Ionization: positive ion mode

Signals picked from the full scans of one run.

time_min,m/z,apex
17.53,496.491,7.1e1
17.53,547.498,6.2e1
17.53,697.645,6.1e1
17.53,515.543,2.0e1
17.54,617.586,1.1e2
17.54,716.696,9.9e1
17.54,520.484,9.1e1
17.54,671.613,8.3e1
17.54,512.517,8.0e1
17.54,584.604,7.7e1
17.54,701.671,6.3e1
17.54,694.528,3.6e1
17.55,690.692,1.1e2
17.55,770.838,8.5e1
17.55,508.491,8.2e1
17.55,558.504,6.4e1
17.55,492.463,5.3e1
17.55,727.666,4.6e1
17.55,393.302,3.0e1
17.55,385.295,2.5e1
17.56,600.555,9.5e1
17.56,700.671,8.6e1
17.56,510.495,8.5e1
17.56,682.647,7.8e1
17.56,613.536,7.2e1
17.56,746.708,5.6e1
17.56,482.469,5.3e1
17.56,480.447,5.2e1
17.56,724.668,4.2e1
17.56,478.439,3.5e1
17.56,786.789,3.0e1
17.56,603.560,1.2e2
17.56,581.588,1.1e2
17.56,546.503,7.5e1
17.56,556.580,6.3e1
17.56,443.337,3.9e1
17.57,651.651,1.1e2
17.57,565.548,9.6e1
17.57,563.529,8.6e1
17.57,641.588,8.1e1
17.57,129.993,4.6e1
17.57,406.336,4.1e1
17.57,782.750,3.6e1
17.57,778.668,1.6e1
17.58,593.588,1.1e2
17.58,539.541,7.5e1
17.58,519.474,4.8e1
17.58,729.690,4.6e1
17.58,468.475,3.7e1
17.59,265.970,1.1e2
17.59,642.601,9.4e1
17.59,728.718,6.4e1
17.59,557.483,5.5e1
17.59,764.807,1.7e1
17.60,559.493,6.2e1
17.60,469.927,5.7e1
17.60,103.956,3.6e1
17.60,401.930,3.2e1
17.61,633.602,1.1e2
17.61,746.763,4.1e1
17.61,103.960,3.6e1
17.61,413.275,7.0e1
17.62,521.491,4.5e1
17.62,511.486,4.0e1
17.62,599.507,3.9e1
17.62,828.792,2.9e1
17.62,753.701,2.8e1
17.62,440.437,1.7e1
17.63,586.543,5.8e1
17.63,742.714,3.8e1
17.64,654.622,7.9e1
17.64,896.808,2.5e1
17.65,589.557,8.0e1
17.65,714.691,6.4e1
17.66,704.698,1.1e2
17.66,732.697,6.1e1
17.66,1382.740,5.1e1
17.66,877.865,4.8e1
17.66,544.487,4.2e1
17.66,1149.826,3.7e1
17.66,497.496,3.1e1
17.66,1482.704,2.5e1
17.66,666.856,2.3e1
17.67,1178.790,1.1e2
17.67,676.660,1.1e2
17.67,536.521,1.1e2
17.67,680.687,8.7e1
17.67,532.485,5.9e1
17.67,494.480,4.4e1
17.67,635.879,3.5e1
17.67,667.551,3.1e1
17.67,698.670,7.8e1
17.67,809.868,6.2e1
17.67,533.479,5.1e1
17.67,747.707,4.3e1
17.68,673.636,8.1e1
17.68,601.534,7.2e1
17.68,683.637,6.9e1
17.68,726.656,5.2e1
17.68,721.749,4.4e1
17.69,653.632,9.2e1
17.69,839.845,4.0e1
17.69,990.818,3.6e1
17.69,393.292,2.4e1
17.70,522.511,8.3e1
17.70,553.545,7.9e1
17.70,702.690,7.9e1
17.70,551.534,7.4e1
17.70,673.896,6.6e1
17.70,877.851,5.9e1
17.70,701.675,5.3e1
17.70,800.790,3.1e1
17.71,680.674,9.8e1
17.71,577.564,8.7e1
17.71,519.453,4.3e1
17.71,694.485,3.6e1
17.72,526.527,9.8e1
17.72,629.580,9.3e1
17.72,625.619,7.8e1
17.72,482.472,4.9e1
17.72,579.560,1.0e2
17.72,524.509,8.5e1
17.72,696.672,8.0e1
17.72,469.930,7.6e1
17.72,508.486,6.4e1
17.72,762.779,3.6e1
17.73,661.638,1.2e2
17.73,671.628,1.0e2
17.73,603.554,1.0e2
17.73,560.512,9.5e1
17.73,628.577,9.3e1
17.73,561.510,8.6e1
17.73,549.517,7.4e1
17.73,712.660,7.2e1
17.73,685.624,7.1e1
17.73,512.518,6.7e1
17.73,537.924,5.3e1
17.74,588.547,1.1e2
17.74,567.558,1.0e2
17.74,589.545,1.0e2
17.74,684.642,8.4e1
17.74,703.662,7.5e1
17.74,101.074,7.3e1
17.74,945.847,4.7e1
17.75,678.690,1.1e2
17.75,699.654,6.6e1
17.75,746.739,6.1e1
17.75,715.681,5.7e1
17.76,665.657,1.1e2
17.76,677.668,1.0e2
17.76,659.626,1.0e2
17.76,587.526,7.3e1
17.76,520.495,7.1e1
17.76,569.577,5.3e1
17.76,518.464,5.0e1
17.77,645.607,1.1e2
17.77,617.582,1.1e2
17.77,534.503,9.7e1
17.77,720.733,9.4e1
17.77,565.550,9.2e1
17.77,115.090,7.6e1
17.77,510.492,7.5e1
17.77,870.793,4.7e1
17.77,668.714,4.7e1
17.77,543.440,2.7e1
17.77,536.516,1.1e2
17.77,663.663,1.1e2
17.77,522.515,8.7e1
17.77,714.681,7.1e1
17.77,583.594,6.3e1
17.77,521.493,6.2e1
17.77,129.988,3.6e1
17.77,749.698,3.4e1
17.77,542.436,1.6e1
17.78,146.986,8.7e1
17.78,746.634,3.0e1
17.82,152.959,8.6e1
17.82,269.895,4.0e1
17.83,375.794,6.3e1
17.83,230.878,3.5e1
17.83,242.893,4.4e1
17.84,169.982,7.8e1
17.86,126.969,6.0e1
17.87,163.996,4.5e1
17.88,172.000,7.2e1
17.88,110.523,6.1e1
17.88,190.982,2.5e1
17.89,140.961,3.9e1
17.90,133.932,1.0e2
17.90,277.868,8.4e1
17.91,174.965,6.4e1
17.92,299.906,7.1e1
17.92,148.469,1.3e1
17.93,408.796,9.7e1
17.93,112.962,6.1e1
17.93,109.966,9.1e0
17.94,142.969,9.9e1
17.94,147.975,8.4e1
17.94,453.798,6.0e1
17.94,263.871,4.4e1
17.94,244.873,3.0e1
17.94,136.466,1.9e1
17.95,185.922,1.7e1
17.95,127.461,1.6e1
17.96,455.778,4.6e1
17.97,159.974,9.5e1
17.98,385.833,6.7e1
17.98,125.474,2.8e1
17.99,293.852,8.3e1
17.99,185.967,7.4e1
17.99,414.758,7.3e1
17.99,110.520,4.1e1
17.99,195.931,2.0e1
17.99,560.676,1.7e1
17.99,181.003,1.4e1
18.00,171.998,5.8e1
18.00,256.893,3.1e1
18.00,337.861,1.6e1
18.00,660.626,1.1e1
18.01,146.984,3.4e1
18.01,509.707,2.0e1
18.01,249.387,1.4e1
18.01,532.753,1.1e1
18.03,414.751,6.3e1
18.03,310.864,5.9e1
18.03,455.771,4.5e1
18.03,470.786,1.2e1
18.04,165.454,5.3e1
18.04,509.720,2.0e1
18.04,133.975,1.8e1
18.05,139.973,9.9e1
18.05,338.851,5.3e1
18.05,169.982,3.8e1
18.05,112.020,3.6e1
18.05,140.962,3.1e1
18.06,115.972,5.2e1
18.06,339.849,1.1e1
18.07,142.970,8.3e1
18.07,114.970,8.2e1
18.07,115.967,4.9e1
18.07,480.737,1.4e1
18.08,293.855,6.5e1
18.08,533.694,1.2e1
18.08,669.619,1.0e1
18.09,609.693,1.1e1
18.10,146.978,2.1e1
18.10,100.509,2.1e1
18.10,194.940,1.0e1
18.10,165.452,4.6e1
18.10,486.782,1.9e1
18.10,156.009,1.5e1
18.12,112.959,4.4e1
18.12,131.974,2.8e1
18.12,304.877,1.8e1
18.12,195.922,1.5e1
18.12,136.455,6.4e0
18.14,111.972,6.4e1
18.15,171.996,3.5e1
18.15,126.966,1.9e1
18.15,531.745,1.3e1
18.16,111.978,5.4e1
18.16,427.785,7.1e0
18.18,193.925,7.1e1
18.19,134.485,9.8e0
18.20,100.952,5.1e0
18.21,153.950,2.4e1
18.21,108.959,1.1e1
18.21,211.930,8.8e0
18.21,254.872,7.1e0
18.23,310.858,3.2e1
18.23,149.957,3.0e1
18.23,100.506,1.8e1
18.24,125.972,1.0e1
18.24,105.958,7.9e0
18.26,139.974,6.5e1
18.26,131.932,1.6e1
18.27,186.962,5.7e1
18.27,142.959,3.2e1
18.27,277.857,6.0e0
18.27,149.993,5.1e0
18.29,114.966,3.2e1
18.29,303.888,1.1e1
18.30,135.946,1.4e1
18.32,218.875,8.1e0
18.33,137.971,7.1e0
18.34,118.943,1.8e1
18.34,144.986,1.2e1
18.34,107.951,1.0e1
18.36,145.932,2.4e1
18.36,156.963,1.2e1
18.36,484.724,4.1e0
18.37,556.676,3.3e0
18.38,410.786,9.1e0
18.38,112.961,1.2e1
18.41,193.924,4.2e1
18.41,131.936,1.3e1
18.41,262.856,1.1e1
18.41,100.930,7.1e0
18.41,163.943,6.7e0
18.42,146.943,9.1e0
18.42,131.982,5.1e0
18.42,208.946,4.1e0
18.43,140.963,9.1e0
18.43,108.968,5.1e0
18.43,382.830,3.0e0
18.43,171.149,3.0e0
18.43,145.937,3.5e1
18.43,117.939,2.6e1
18.43,129.967,5.1e0
18.43,129.031,4.1e0
18.43,101.940,3.0e0
18.43,596.632,3.0e0
18.44,453.795,1.0e1
18.45,218.863,3.0e0
18.45,482.782,2.9e0
18.46,142.962,3.6e1
18.47,251.874,3.0e0
18.49,139.037,1.0e1
18.49,102.094,7.1e0
18.49,125.963,5.1e0
18.49,138.973,5.1e0
18.49,117.935,3.4e1
18.49,147.945,2.0e0
18.50,254.888,4.1e0
18.50,161.956,2.0e0
18.51,193.932,3.2e1
18.52,143.963,3.5e1
18.52,103.957,3.0e0
18.52,541.637,2.0e0
18.53,129.958,7.1e0
18.54,246.871,3.2e1
18.54,101.045,5.1e0
18.54,605.636,4.1e0
18.54,260.887,5.0e0
18.54,422.726,2.0e0
18.54,403.808,2.0e0
18.55,159.972,3.1e1
18.55,100.933,1.1e1
18.55,156.968,1.0e1
18.55,105.963,6.1e0
18.55,545.695,4.1e0
18.55,501.736,2.0e0
18.56,114.070,1.0e1
18.58,147.949,6.1e0
18.59,116.952,3.0e0
18.61,114.971,1.4e1
18.61,115.969,1.0e1
18.61,111.031,9.1e0
18.61,131.968,7.1e0
18.63,241.889,1.2e1
18.64,423.811,4.1e0
18.64,121.962,2.0e0
18.65,156.977,4.4e0
18.65,101.943,4.1e0
18.66,142.965,2.3e1
18.67,100.927,1.0e1
18.67,115.986,7.1e0
18.69,135.946,2.2e1
18.69,235.866,9.3e0
18.70,415.729,3.0e0
18.71,163.946,2.0e1
18.71,142.959,1.7e1
18.71,139.961,1.4e1
18.75,149.066,4.1e0
18.76,105.969,5.1e0
18.77,182.968,1.4e1
18.77,163.112,7.1e0
18.78,155.982,4.1e0
18.79,101.969,4.1e0
18.80,135.948,3.2e1
18.80,107.952,1.8e1
18.82,262.858,8.1e0
18.82,128.955,3.9e1
18.82,143.965,2.4e1
18.82,111.026,6.1e0
18.82,156.987,5.1e0
18.83,184.984,1.0e1
18.84,103.954,2.0e0
18.86,107.949,2.0e1
18.86,137.968,6.1e0
18.87,146.940,1.7e1
18.87,363.787,6.1e0
18.87,118.947,4.7e1
18.87,163.097,9.1e0
18.87,408.808,8.8e0
18.89,135.954,2.5e1
18.89,100.936,9.1e0
18.91,128.954,3.9e1
18.95,111.033,8.4e0
18.96,118.945,5.2e1
18.96,102.090,8.1e0
18.97,159.976,1.6e1
18.98,135.947,3.6e1
18.98,149.958,7.5e0
18.98,155.018,3.0e0
19.00,159.984,1.0e1
19.00,259.886,5.1e0
19.00,451.844,3.0e0
19.01,146.946,2.2e1
19.01,100.966,3.0e0
